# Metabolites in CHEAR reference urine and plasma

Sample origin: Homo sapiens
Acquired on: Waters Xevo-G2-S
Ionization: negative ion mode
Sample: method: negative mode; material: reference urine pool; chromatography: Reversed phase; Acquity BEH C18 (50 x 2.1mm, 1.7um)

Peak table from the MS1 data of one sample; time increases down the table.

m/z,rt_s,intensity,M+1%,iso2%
87.009,299,1.9e4,-,-
364.061,299,1.6e4,-,-
355.092,299,1.4e4,-,-
288.029,299,1.2e4,-,-
729.016,299,5.2e3,-,-
475.009,299,4.4e3,-,-
179.056,299,3.6e3,-,-
408.988,299,3.4e3,-,-
450.993,299,3.4e3,-,-
829.027,299,3.2e3,-,-
426.162,300,2.9e4,-,-
585.137,300,2.9e4,-,-
549.167,300,1.3e4,-,-
332.104,300,9.4e3,-,-
304.993,300,4.2e3,-,-
672.247,300,4.0e3,-,-
417.937,300,4.0e3,-,-
800.075,300,3.2e3,-,-
503.161,301,5.1e3,-,-
422.999,301,4.6e3,-,-
350.989,301,4.2e3,-,-
467.018,301,4.1e3,-,-
174.012,301,3.9e3,-,-
389.003,301,3.8e3,-,-
284.991,301,3.2e3,-,-
656.136,302,1.1e4,-,-
218.884,302,4.3e3,-,-
343.090,302,4.1e3,-,-
884.034,302,4.0e3,-,-
564.995,302,3.7e3,-,-
346.056,302,3.6e3,-,-
416.994,302,3.2e3,-,-
799.001,303,7.4e3,-,-
307.000,303,4.9e3,-,-
335.075,304,1.8e4,-,-
505.044,304,4.6e3,-,-
369.003,304,4.2e3,-,-
449.006,304,3.5e3,-,-
321.000,304,3.4e3,-,-
481.006,304,3.2e3,-,-
258.039,305,1.8e4,-,-
288.996,305,4.4e3,-,-
356.007,305,4.4e3,-,-
407.004,305,3.3e3,-,-
252.030,306,3.0e4,-,-
274.013,306,1.6e4,-,-
438.095,306,1.3e4,-,-
242.115,306,1.3e4,-,-
137.035,306,8.2e3,-,-
558.169,306,6.0e3,-,-
260.125,306,5.8e3,-,-
322.116,306,5.3e3,-,-
358.097,306,4.7e3,-,-
250.994,306,4.2e3,-,-
296.997,306,3.9e3,-,-
447.968,306,3.7e3,-,-
93.046,306,3.3e3,-,-
581.093,307,1.7e4,-,-
483.123,307,1.3e4,-,-
545.942,307,9.3e3,-,-
292.902,307,6.9e3,-,-
896.968,307,4.7e3,-,-
136.052,307,4.5e3,-,-
331.114,307,3.9e3,-,-
274.992,307,3.6e3,-,-
360.998,307,3.4e3,-,-
567.125,307,3.4e3,-,-
466.994,307,3.3e3,-,-
701.009,308,1.8e4,-,-
403.924,308,4.4e3,-,-
455.004,308,4.0e3,-,-
305.950,308,3.7e3,-,-
800.992,308,3.5e3,-,-
513.011,308,3.2e3,-,-
241.011,309,2.1e4,-,-
217.120,309,1.9e4,-,-
412.147,309,9.4e3,-,-
954.038,309,3.4e3,95,-
537.017,310,3.5e3,-,-
338.980,310,3.2e3,-,-
703.005,311,5.0e3,-,-
304.986,311,4.0e3,-,-
386.100,312,3.2e4,27,-
473.066,312,1.8e4,-,-
270.121,312,1.2e4,-,-
375.099,312,7.6e3,-,-
288.132,312,7.4e3,-,-
604.018,312,6.0e3,-,-
232.884,312,4.7e3,-,-
571.037,312,4.2e3,-,-
274.997,312,4.1e3,-,-
326.987,312,4.0e3,-,-
603.138,312,3.6e3,-,-
273.003,312,3.4e3,-,-
275.125,313,1.5e4,-,-
798.992,313,7.5e3,-,-
593.012,313,3.8e3,-,-
533.015,313,3.8e3,-,-
397.008,313,3.8e3,-,-
453.010,313,3.6e3,-,-
